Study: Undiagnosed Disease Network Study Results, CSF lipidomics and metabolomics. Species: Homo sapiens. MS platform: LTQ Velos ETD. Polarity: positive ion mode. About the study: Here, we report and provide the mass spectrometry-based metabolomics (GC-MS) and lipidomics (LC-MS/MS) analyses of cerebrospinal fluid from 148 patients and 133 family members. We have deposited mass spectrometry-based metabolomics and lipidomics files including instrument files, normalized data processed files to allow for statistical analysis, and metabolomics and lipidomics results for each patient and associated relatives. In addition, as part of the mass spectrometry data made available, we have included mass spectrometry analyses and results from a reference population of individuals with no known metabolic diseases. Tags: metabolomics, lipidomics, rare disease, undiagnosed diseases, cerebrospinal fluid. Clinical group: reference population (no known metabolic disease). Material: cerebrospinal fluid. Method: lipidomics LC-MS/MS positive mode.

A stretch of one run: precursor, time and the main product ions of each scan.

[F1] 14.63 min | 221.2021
mz:133.152 int:51
mz:136.109 int:44
mz:161.164 int:119
mz:163.136 int:237
mz:177.196 int:79
mz:179.188 int:96
mz:189.144 int:41
mz:203.231 int:999
mz:204.186 int:256

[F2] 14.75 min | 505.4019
mz:283.078 int:86
mz:295.123 int:89
mz:333.300 int:106
mz:337.268 int:77
mz:349.330 int:72
mz:357.158 int:67
mz:365.248 int:77
mz:377.258 int:67
mz:391.355 int:74
mz:405.355 int:106
mz:407.291 int:87
mz:417.364 int:215
mz:420.187 int:96
mz:421.149 int:170
mz:422.873 int:75
mz:443.274 int:83
mz:445.246 int:275
mz:446.349 int:184
mz:447.415 int:274
mz:461.334 int:176
mz:462.683 int:98
mz:469.380 int:263
mz:470.331 int:137
mz:473.475 int:68
mz:487.373 int:999
mz:488.380 int:677
mz:496.939 int:834
mz:497.592 int:258

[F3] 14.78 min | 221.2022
mz:113.123 int:91
mz:125.143 int:85
mz:135.172 int:69
mz:161.193 int:296
mz:163.149 int:179
mz:175.154 int:456
mz:179.130 int:228
mz:193.240 int:119
mz:203.144 int:999
mz:204.254 int:107

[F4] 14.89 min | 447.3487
mz:83.062 int:45
mz:85.106 int:429
mz:86.095 int:105
mz:99.093 int:256
mz:100.127 int:101
mz:141.117 int:999
mz:142.113 int:531
mz:148.999 int:44
mz:150.075 int:27
mz:167.041 int:23
mz:192.136 int:51
mz:287.867 int:25
mz:289.140 int:560
mz:290.127 int:850
mz:297.222 int:40
mz:307.201 int:364
mz:308.173 int:547
mz:430.405 int:16
mz:431.299 int:24
mz:439.772 int:13

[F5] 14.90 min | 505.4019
mz:137.143 int:99
mz:141.156 int:77
mz:155.082 int:82
mz:165.044 int:88
mz:291.286 int:88
mz:347.259 int:89
mz:374.204 int:114
mz:377.720 int:84
mz:378.402 int:102
mz:383.670 int:86
mz:385.294 int:77
mz:393.367 int:141
mz:404.240 int:136
mz:407.255 int:122
mz:420.999 int:83
mz:423.398 int:85
mz:431.399 int:106
mz:443.069 int:98
mz:444.981 int:394
mz:447.389 int:252
mz:448.236 int:85
mz:459.432 int:129
mz:461.203 int:143
mz:469.495 int:101
mz:470.273 int:245
mz:487.468 int:999
mz:488.428 int:612
mz:496.937 int:537

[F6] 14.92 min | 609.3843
mz:321.084 int:155
mz:349.210 int:133
mz:363.199 int:149
mz:365.248 int:138
mz:393.335 int:117
mz:405.023 int:152
mz:409.247 int:139
mz:419.231 int:704
mz:421.223 int:133
mz:469.278 int:158
mz:475.328 int:855
mz:479.426 int:234
mz:489.342 int:158
mz:495.182 int:174
mz:503.280 int:104
mz:509.115 int:118
mz:521.068 int:195
mz:525.319 int:112
mz:534.864 int:162
mz:548.432 int:117
mz:549.400 int:532
mz:551.448 int:631
mz:553.411 int:243
mz:563.611 int:108
mz:565.020 int:181
mz:590.286 int:145
mz:591.350 int:999
mz:592.501 int:431

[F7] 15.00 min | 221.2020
mz:111.085 int:60
mz:113.057 int:84
mz:133.152 int:56
mz:137.110 int:40
mz:147.104 int:50
mz:159.152 int:45
mz:164.965 int:124
mz:175.209 int:223
mz:193.204 int:151
mz:203.124 int:999
mz:204.260 int:107

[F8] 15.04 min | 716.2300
mz:94.014 int:13
mz:103.094 int:14
mz:115.868 int:15
mz:149.045 int:61
mz:189.981 int:15
mz:221.085 int:43
mz:223.065 int:123
mz:225.044 int:49
mz:237.080 int:541
mz:266.999 int:50
mz:281.052 int:210
mz:285.011 int:107
mz:294.049 int:17
mz:297.084 int:40
mz:299.063 int:134
mz:311.095 int:26
mz:341.019 int:378
mz:355.071 int:999
mz:359.030 int:267
mz:371.103 int:106
mz:396.188 int:16
mz:415.036 int:22
mz:429.091 int:270
mz:445.123 int:23
mz:477.732 int:15
mz:566.342 int:13
mz:587.375 int:18
mz:669.999 int:20

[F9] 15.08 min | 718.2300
mz:223.022 int:39
mz:225.091 int:25
mz:281.172 int:23
mz:283.101 int:24
mz:297.065 int:61
mz:299.140 int:31
mz:355.031 int:59
mz:356.133 int:29
mz:357.129 int:54
mz:371.085 int:70
mz:372.206 int:37
mz:373.138 int:98
mz:429.155 int:137
mz:430.108 int:117
mz:431.185 int:268
mz:445.130 int:90
mz:446.143 int:54
mz:447.139 int:217
mz:521.222 int:33
mz:633.390 int:22
mz:653.203 int:73
mz:658.434 int:23
mz:667.468 int:48
mz:669.109 int:999
mz:683.183 int:426
mz:699.594 int:52
mz:700.679 int:59
mz:701.694 int:39

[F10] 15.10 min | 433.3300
mz:99.113 int:166
mz:127.101 int:497
mz:141.124 int:585
mz:149.005 int:367
mz:167.065 int:16
mz:211.062 int:14
mz:261.114 int:21
mz:271.277 int:16
mz:275.151 int:999
mz:287.335 int:21
mz:289.099 int:904
mz:289.741 int:20
mz:293.109 int:160
mz:307.224 int:134
mz:319.177 int:17
mz:321.033 int:49
mz:322.960 int:31
mz:345.221 int:33
mz:349.068 int:20
mz:351.171 int:14
mz:359.381 int:19
mz:373.215 int:41
mz:375.266 int:23
mz:389.174 int:25
mz:391.258 int:16
mz:397.328 int:22
mz:415.230 int:142
mz:416.272 int:105

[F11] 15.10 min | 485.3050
mz:123.043 int:572
mz:138.830 int:204
mz:156.139 int:262
mz:165.954 int:211
mz:181.084 int:999
mz:185.240 int:213
mz:195.101 int:469
mz:209.080 int:305
mz:217.155 int:345
mz:223.094 int:347
mz:253.142 int:255
mz:256.265 int:710
mz:267.125 int:322
mz:271.701 int:233
mz:300.676 int:265
mz:333.832 int:259
mz:353.194 int:610
mz:355.192 int:216
mz:461.861 int:214

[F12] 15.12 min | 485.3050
mz:181.107 int:157
mz:223.205 int:105
mz:239.118 int:151
mz:267.122 int:137
mz:293.185 int:108
mz:295.201 int:129
mz:297.093 int:175
mz:311.319 int:123
mz:313.142 int:105
mz:325.163 int:112
mz:353.300 int:256
mz:355.176 int:139
mz:359.317 int:193
mz:367.249 int:157
mz:397.253 int:201
mz:401.052 int:131
mz:403.104 int:132
mz:411.222 int:160
mz:424.254 int:153
mz:425.227 int:687
mz:427.255 int:322
mz:429.280 int:155
mz:441.138 int:159
mz:449.194 int:155
mz:467.312 int:999
mz:468.279 int:438
mz:475.966 int:104
mz:476.997 int:174

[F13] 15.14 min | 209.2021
mz:113.139 int:56
mz:121.127 int:31
mz:124.146 int:69
mz:133.056 int:43
mz:137.082 int:28
mz:139.098 int:232
mz:149.075 int:412
mz:151.153 int:110
mz:152.182 int:355
mz:153.196 int:143
mz:163.149 int:112
mz:167.081 int:386
mz:168.073 int:23
mz:173.175 int:49
mz:179.086 int:22
mz:181.165 int:41
mz:182.182 int:377
mz:191.174 int:999
mz:192.216 int:165

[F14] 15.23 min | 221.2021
mz:133.080 int:90
mz:135.167 int:55
mz:157.207 int:95
mz:159.194 int:87
mz:161.191 int:193
mz:162.138 int:51
mz:164.960 int:90
mz:179.183 int:136
mz:193.170 int:197
mz:203.142 int:999

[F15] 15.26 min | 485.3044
mz:181.172 int:18
mz:223.169 int:30
mz:253.199 int:20
mz:265.230 int:22
mz:267.156 int:18
mz:269.149 int:17
mz:295.170 int:20
mz:313.154 int:18
mz:339.159 int:28
mz:353.228 int:56
mz:355.236 int:27
mz:359.160 int:57
mz:367.187 int:18
mz:369.232 int:36
mz:397.187 int:43
mz:400.123 int:36
mz:411.199 int:37
mz:425.172 int:115
mz:426.221 int:21
mz:427.206 int:80
mz:441.233 int:31
mz:443.521 int:28
mz:449.300 int:36
mz:466.650 int:47
mz:467.450 int:178
mz:468.362 int:82
mz:471.397 int:18
mz:485.308 int:999

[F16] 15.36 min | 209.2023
mz:107.127 int:37
mz:109.139 int:35
mz:110.092 int:21
mz:113.069 int:45
mz:123.152 int:45
mz:124.133 int:98
mz:125.153 int:30
mz:135.174 int:50
mz:137.097 int:40
mz:138.072 int:23
mz:147.114 int:31
mz:149.100 int:490
mz:151.113 int:101
mz:152.139 int:397
mz:153.170 int:90
mz:163.178 int:142
mz:167.083 int:464
mz:173.121 int:40
mz:182.120 int:571
mz:191.103 int:999
mz:192.208 int:165
mz:206.236 int:39

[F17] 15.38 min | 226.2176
mz:72.079 int:65
mz:122.104 int:41
mz:127.127 int:53
mz:138.061 int:23
mz:140.157 int:52
mz:141.156 int:487
mz:143.142 int:31
mz:149.143 int:33
mz:152.144 int:27
mz:155.113 int:51
mz:165.184 int:41
mz:166.145 int:999
mz:204.866 int:27
mz:209.176 int:178

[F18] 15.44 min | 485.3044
mz:97.869 int:252
mz:123.042 int:607
mz:124.104 int:331
mz:124.945 int:291
mz:164.922 int:507
mz:181.084 int:999
mz:195.100 int:556
mz:209.079 int:652
mz:214.238 int:276
mz:239.091 int:294
mz:239.128 int:413
mz:253.143 int:480
mz:264.894 int:283
mz:283.263 int:387
mz:295.154 int:594
mz:311.181 int:349
mz:313.164 int:312
mz:330.177 int:581
mz:344.190 int:716
mz:353.202 int:630
mz:358.902 int:269
mz:392.221 int:314
mz:397.239 int:287

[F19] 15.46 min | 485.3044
mz:181.179 int:118
mz:249.309 int:84
mz:253.146 int:147
mz:255.181 int:129
mz:269.295 int:94
mz:295.166 int:142
mz:311.167 int:108
mz:313.173 int:102
mz:339.233 int:124
mz:353.158 int:205
mz:355.175 int:304
mz:367.195 int:154
mz:381.133 int:90
mz:397.227 int:425
mz:400.986 int:103
mz:403.182 int:82
mz:409.377 int:95
mz:411.277 int:179
mz:425.188 int:608
mz:426.216 int:143
mz:427.322 int:436
mz:441.242 int:161
mz:449.293 int:141
mz:466.548 int:182
mz:467.249 int:999
mz:468.268 int:363
mz:476.191 int:159
mz:476.973 int:132

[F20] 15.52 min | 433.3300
mz:99.049 int:175
mz:127.080 int:614
mz:137.130 int:18
mz:141.079 int:742
mz:149.002 int:211
mz:167.159 int:31
mz:241.106 int:38
mz:275.075 int:999
mz:286.978 int:26
mz:289.164 int:857
mz:293.181 int:238
mz:307.247 int:169
mz:313.127 int:27
mz:319.017 int:36
mz:320.937 int:93
mz:322.941 int:61
mz:345.172 int:20
mz:348.871 int:22
mz:351.132 int:24
mz:359.346 int:25
mz:373.412 int:48
mz:375.308 int:48
mz:389.167 int:55
mz:397.406 int:29
mz:398.249 int:19
mz:415.248 int:235
mz:416.257 int:174
mz:424.879 int:19

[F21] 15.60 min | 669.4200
mz:255.142 int:70
mz:293.253 int:77
mz:335.276 int:85
mz:397.229 int:123
mz:399.108 int:70
mz:441.115 int:78
mz:459.483 int:91
mz:467.320 int:121
mz:469.435 int:84
mz:483.211 int:88
mz:499.312 int:75
mz:519.057 int:94
mz:523.384 int:73
mz:538.775 int:291
mz:539.435 int:229
mz:581.324 int:198
mz:584.230 int:147
mz:593.460 int:101
mz:595.174 int:159
mz:606.177 int:119
mz:609.326 int:343
mz:611.272 int:999
mz:613.584 int:86
mz:625.219 int:74
mz:633.312 int:93
mz:637.388 int:78
mz:651.360 int:525
mz:660.537 int:94

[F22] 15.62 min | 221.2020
mz:125.101 int:60
mz:147.074 int:66
mz:151.130 int:103
mz:159.195 int:73
mz:160.990 int:255
mz:163.137 int:287
mz:165.141 int:131
mz:175.223 int:211
mz:176.080 int:55
mz:177.215 int:67
mz:179.194 int:200
mz:193.175 int:172
mz:203.152 int:999
mz:204.242 int:96

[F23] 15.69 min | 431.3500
mz:151.159 int:56
mz:163.140 int:59
mz:165.106 int:459
mz:166.087 int:284
mz:167.091 int:999
mz:177.175 int:48
mz:179.226 int:40
mz:181.162 int:70
mz:191.143 int:72
mz:193.146 int:91
mz:203.119 int:63
mz:205.172 int:116
mz:206.115 int:64
mz:207.123 int:277
mz:209.071 int:68
mz:217.166 int:46
mz:221.121 int:143
mz:235.246 int:64
mz:249.198 int:41
mz:291.336 int:65
mz:305.310 int:52
mz:347.190 int:43
mz:375.369 int:46
mz:385.471 int:48
mz:402.442 int:112
mz:403.453 int:360
mz:412.388 int:131
mz:413.407 int:653

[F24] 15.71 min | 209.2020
mz:59.040 int:25
mz:83.096 int:23
mz:99.056 int:22
mz:113.102 int:38
mz:133.126 int:35
mz:135.157 int:35
mz:137.080 int:26
mz:138.167 int:26
mz:139.179 int:187
mz:149.032 int:369
mz:150.046 int:25
mz:151.193 int:84
mz:152.135 int:385
mz:163.194 int:66
mz:177.204 int:59
mz:181.231 int:37
mz:191.107 int:999

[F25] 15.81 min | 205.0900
mz:121.101 int:53
mz:135.080 int:52
mz:135.118 int:68
mz:147.003 int:87
mz:147.119 int:45
mz:149.131 int:61
mz:159.081 int:54
mz:159.118 int:142
mz:163.076 int:68
mz:163.112 int:168
mz:177.091 int:72
mz:177.126 int:63
mz:187.113 int:124
mz:187.149 int:57
mz:205.087 int:999

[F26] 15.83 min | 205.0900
mz:111.119 int:161
mz:121.026 int:63
mz:123.160 int:89
mz:134.136 int:18
mz:135.119 int:75
mz:137.176 int:92
mz:145.086 int:345
mz:147.031 int:272
mz:149.106 int:999
mz:159.095 int:310
mz:163.937 int:115
mz:169.099 int:63
mz:177.123 int:436
mz:187.161 int:951
mz:202.117 int:83

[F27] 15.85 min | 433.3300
mz:85.102 int:476
mz:99.066 int:174
mz:127.105 int:646
mz:141.106 int:746
mz:148.995 int:284
mz:211.258 int:25
mz:275.079 int:982
mz:275.822 int:35
mz:289.128 int:999
mz:293.147 int:262
mz:307.268 int:263
mz:313.196 int:28
mz:319.196 int:31
mz:320.997 int:95
mz:323.000 int:74
mz:333.221 int:27
mz:345.224 int:56
mz:359.277 int:39
mz:369.662 int:25
mz:373.141 int:84
mz:375.218 int:53
mz:377.295 int:36
mz:389.246 int:51
mz:391.388 int:64
mz:397.332 int:51
mz:401.452 int:29
mz:415.247 int:274
mz:416.320 int:229

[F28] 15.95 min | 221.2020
mz:109.135 int:75
mz:121.136 int:49
mz:133.094 int:83
mz:136.164 int:71
mz:136.974 int:56
mz:151.160 int:150
mz:161.158 int:144
mz:163.201 int:135
mz:165.190 int:186
mz:175.151 int:216
mz:193.208 int:174
mz:203.196 int:999

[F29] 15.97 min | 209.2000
mz:113.150 int:34
mz:124.157 int:109
mz:125.154 int:30
mz:135.121 int:35
mz:139.165 int:146
mz:149.143 int:439
mz:153.199 int:103
mz:165.163 int:33
mz:167.080 int:353
mz:177.191 int:27
mz:191.134 int:999
mz:192.148 int:211

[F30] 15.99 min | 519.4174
mz:195.001 int:90
mz:253.206 int:116
mz:265.288 int:95
mz:285.000 int:78
mz:311.183 int:77
mz:313.362 int:84
mz:369.202 int:89
mz:371.201 int:74
mz:373.267 int:105
mz:385.251 int:73
mz:387.252 int:96
mz:409.405 int:73
mz:419.419 int:80
mz:431.406 int:159
mz:434.475 int:71
mz:435.228 int:121
mz:437.266 int:79
mz:443.255 int:115
mz:445.032 int:138
mz:459.150 int:448
mz:460.018 int:87
mz:461.253 int:405
mz:473.363 int:92
mz:475.312 int:190
mz:501.404 int:999
mz:502.356 int:339
mz:511.000 int:111
mz:513.968 int:104

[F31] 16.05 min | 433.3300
mz:98.984 int:558
mz:133.019 int:60
mz:142.138 int:46
mz:149.024 int:999
mz:208.954 int:82
mz:210.951 int:165
mz:264.109 int:46
mz:272.971 int:52
mz:304.100 int:42
mz:343.016 int:100
mz:345.015 int:196
mz:361.028 int:85
mz:363.022 int:117
mz:391.358 int:67
mz:395.843 int:50
mz:398.821 int:46
mz:401.770 int:52

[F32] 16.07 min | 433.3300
mz:85.122 int:427
mz:99.111 int:170
mz:123.114 int:26
mz:141.107 int:739
mz:149.144 int:232
mz:167.137 int:34
mz:273.982 int:44
mz:275.193 int:988
mz:289.104 int:999
mz:293.190 int:258
mz:307.285 int:297
mz:313.201 int:27
mz:319.108 int:25
mz:321.050 int:101
mz:323.025 int:85
mz:343.196 int:53
mz:344.015 int:51
mz:345.045 int:255
mz:359.275 int:26
mz:370.376 int:32
mz:373.103 int:95
mz:375.150 int:52
mz:377.460 int:41
mz:391.307 int:157
mz:397.366 int:42
mz:415.338 int:261
mz:416.356 int:207
mz:424.475 int:24

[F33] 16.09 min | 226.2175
mz:100.128 int:938
mz:126.121 int:74
mz:127.141 int:31
mz:138.137 int:37
mz:142.064 int:49
mz:150.088 int:450
mz:154.162 int:128
mz:166.152 int:999
mz:180.154 int:94
mz:184.144 int:85
mz:191.217 int:47
mz:209.236 int:303
mz:210.113 int:30

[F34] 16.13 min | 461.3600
mz:83.082 int:73
mz:85.121 int:408
mz:99.104 int:446
mz:141.129 int:818
mz:149.065 int:68
mz:155.180 int:534
mz:167.099 int:10
mz:289.144 int:999
mz:289.770 int:17
mz:303.219 int:715
mz:307.215 int:337
mz:321.249 int:306
mz:401.437 int:27
mz:403.044 int:18
mz:405.408 int:13
mz:425.683 int:14
mz:443.342 int:39
mz:444.179 int:13
mz:461.365 int:60

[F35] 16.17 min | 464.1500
mz:93.938 int:39
mz:147.066 int:71
mz:149.045 int:240
mz:151.043 int:67
mz:160.796 int:50
mz:177.889 int:42
mz:225.055 int:45
mz:226.123 int:43
mz:245.131 int:39
mz:303.726 int:42
mz:341.020 int:142
mz:341.839 int:42
mz:342.019 int:125
mz:343.017 int:999
mz:357.190 int:35
mz:359.029 int:164
mz:360.033 int:145
mz:361.028 int:794
mz:431.094 int:187

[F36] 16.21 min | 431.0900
mz:341.055 int:172
mz:342.069 int:154
mz:343.015 int:999
mz:359.075 int:31
mz:360.015 int:22
mz:361.002 int:135

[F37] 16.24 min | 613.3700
mz:443.180 int:13
mz:444.182 int:74
mz:445.185 int:87
mz:499.242 int:53
mz:500.245 int:458
mz:501.248 int:999
mz:556.309 int:57
mz:557.311 int:285
mz:613.373 int:21

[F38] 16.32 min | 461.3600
mz:83.084 int:60
mz:85.092 int:367
mz:99.075 int:381
mz:113.101 int:61
mz:141.093 int:801
mz:148.976 int:64
mz:155.067 int:636
mz:167.046 int:13
mz:289.095 int:999
mz:303.142 int:717
mz:307.198 int:347
mz:321.235 int:200
mz:401.163 int:11
mz:403.400 int:10
mz:443.294 int:51
mz:444.227 int:18

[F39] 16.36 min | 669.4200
mz:235.205 int:112
mz:250.250 int:102
mz:313.201 int:91
mz:335.015 int:97
mz:363.192 int:108
mz:365.167 int:112
mz:367.306 int:107
mz:401.335 int:90
mz:425.131 int:144
mz:439.193 int:257
mz:453.245 int:98
mz:539.428 int:201
mz:550.047 int:92
mz:555.464 int:110
mz:559.115 int:111
mz:565.466 int:118
mz:584.448 int:234
mz:595.457 int:120
mz:606.819 int:124
mz:609.437 int:185
mz:611.389 int:999
mz:620.127 int:89
mz:637.465 int:110
mz:643.088 int:103
mz:651.510 int:411
mz:652.401 int:122
mz:654.664 int:115
mz:661.078 int:119

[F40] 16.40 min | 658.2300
mz:163.061 int:70
mz:165.058 int:15
mz:181.072 int:12
mz:237.081 int:999
mz:238.081 int:307
mz:239.077 int:419
mz:281.052 int:11
mz:311.100 int:56
mz:312.101 int:25
mz:313.097 int:44

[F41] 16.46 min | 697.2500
mz:307.149 int:184
mz:309.266 int:150
mz:353.236 int:187
mz:437.342 int:158
mz:449.378 int:125
mz:450.259 int:132
mz:451.517 int:131
mz:479.580 int:176
mz:547.446 int:126
mz:565.377 int:202
mz:567.387 int:231
mz:599.432 int:205
mz:609.292 int:285
mz:612.157 int:335
mz:615.138 int:134
mz:623.528 int:183
mz:634.280 int:159
mz:636.386 int:224
mz:637.395 int:471
mz:638.481 int:317
mz:639.341 int:408
mz:640.107 int:169
mz:653.109 int:134
mz:654.261 int:152
mz:655.384 int:129
mz:661.305 int:148
mz:679.329 int:999
mz:680.480 int:520

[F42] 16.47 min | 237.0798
mz:104.143 int:326
mz:105.134 int:72
mz:123.094 int:106
mz:135.160 int:56
mz:136.968 int:120
mz:140.173 int:59
mz:159.136 int:78
mz:161.146 int:51
mz:163.139 int:56
mz:177.124 int:235
mz:179.123 int:263
mz:180.186 int:83
mz:191.207 int:118
mz:193.001 int:42
mz:205.231 int:46
mz:209.229 int:99
mz:219.168 int:999
mz:220.170 int:160

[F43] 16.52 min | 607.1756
mz:133.050 int:21
mz:147.067 int:35
mz:149.046 int:181
mz:163.061 int:999
mz:167.057 int:24
mz:181.072 int:192
mz:199.170 int:17
mz:207.033 int:67
mz:221.085 int:85
mz:223.029 int:26
mz:225.044 int:183
mz:227.202 int:20
mz:237.080 int:581
mz:239.096 int:28
mz:241.039 int:50
mz:255.232 int:12
mz:281.053 int:293
mz:297.047 int:43
mz:299.063 int:223
mz:311.099 int:228
mz:341.019 int:58
mz:355.071 int:40
mz:359.030 int:50
mz:385.119 int:37
mz:415.041 int:24
mz:439.207 int:14
mz:495.268 int:73
mz:551.332 int:15

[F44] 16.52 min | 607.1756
mz:133.020 int:60
mz:149.114 int:58
mz:163.051 int:780
mz:181.075 int:67
mz:199.212 int:20
mz:207.005 int:33
mz:223.030 int:17
mz:227.276 int:28
mz:237.052 int:999
mz:281.016 int:42
mz:295.154 int:23
mz:311.096 int:766
mz:355.060 int:35
mz:385.106 int:827
mz:429.095 int:33
mz:477.275 int:14
mz:495.267 int:25
mz:503.157 int:28
mz:519.494 int:14
mz:546.556 int:25
mz:547.286 int:39
mz:548.234 int:13
mz:549.310 int:13
mz:551.301 int:303
mz:571.186 int:22
mz:588.827 int:35
mz:589.504 int:92
mz:590.522 int:15

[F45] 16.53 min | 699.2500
mz:253.161 int:19
mz:357.190 int:20
mz:425.283 int:19
mz:427.216 int:20
mz:439.205 int:21
mz:455.252 int:28
mz:467.320 int:22
mz:517.135 int:25
mz:567.675 int:21
mz:569.357 int:24
mz:571.296 int:19
mz:609.502 int:18
mz:611.307 int:20
mz:614.094 int:21
mz:615.118 int:23
mz:625.190 int:20
mz:639.309 int:121
mz:640.539 int:999
mz:641.545 int:51
mz:651.268 int:24
mz:653.659 int:31
mz:654.639 int:19
mz:661.489 int:20
mz:667.453 int:20
mz:669.550 int:28
mz:680.703 int:56
mz:681.636 int:94
mz:682.653 int:60

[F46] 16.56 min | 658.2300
mz:163.061 int:59
mz:165.059 int:12
mz:181.071 int:12
mz:237.080 int:999
mz:238.081 int:295
mz:239.077 int:399
mz:311.098 int:45
mz:312.100 int:20
mz:313.096 int:38

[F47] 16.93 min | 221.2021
mz:109.092 int:59
mz:112.913 int:50
mz:147.135 int:60
mz:149.082 int:52
mz:161.057 int:212
mz:162.119 int:83
mz:165.199 int:185
mz:175.158 int:208
mz:203.129 int:999
mz:204.193 int:69

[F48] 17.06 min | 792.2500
mz:184.153 int:66
mz:355.078 int:54
mz:371.222 int:36
mz:429.257 int:59
mz:430.280 int:63
mz:431.118 int:89
mz:445.205 int:62
mz:446.086 int:87
mz:447.153 int:54
mz:503.249 int:93
mz:504.158 int:68
mz:505.115 int:242
mz:518.873 int:45
mz:520.077 int:45
mz:521.147 int:63
mz:707.270 int:53
mz:731.942 int:35
mz:732.652 int:43
mz:741.534 int:54
mz:743.149 int:999
mz:756.742 int:68
mz:757.426 int:325
mz:759.695 int:164
mz:760.633 int:216
mz:773.818 int:58
mz:774.717 int:71
mz:775.794 int:40
mz:783.665 int:87

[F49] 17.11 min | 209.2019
mz:111.137 int:37
mz:123.087 int:43
mz:124.166 int:119
mz:133.142 int:25
mz:138.128 int:56
mz:139.084 int:220
mz:149.024 int:349
mz:151.164 int:146
mz:153.194 int:151
mz:163.137 int:84
mz:167.092 int:355
mz:168.022 int:26
mz:177.123 int:40
mz:181.109 int:43
mz:182.200 int:725
mz:191.055 int:999
mz:192.234 int:184

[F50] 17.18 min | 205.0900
mz:99.138 int:15
mz:104.100 int:27
mz:109.148 int:120
mz:111.100 int:30
mz:119.145 int:25
mz:132.924 int:17
mz:134.133 int:31
mz:135.178 int:199
mz:143.052 int:22
mz:144.014 int:72
mz:145.111 int:298
mz:147.125 int:72
mz:149.046 int:999
mz:159.147 int:108
mz:163.212 int:446
mz:163.986 int:236
mz:173.130 int:35
mz:176.068 int:31
mz:177.228 int:323
mz:187.147 int:542
mz:201.187 int:47

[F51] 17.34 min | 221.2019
mz:95.984 int:60
mz:111.048 int:73
mz:125.108 int:73
mz:161.109 int:128
mz:163.146 int:183
mz:175.176 int:231
mz:177.199 int:89
mz:179.038 int:111
mz:193.154 int:78
mz:203.141 int:999
mz:204.179 int:81
mz:206.168 int:55
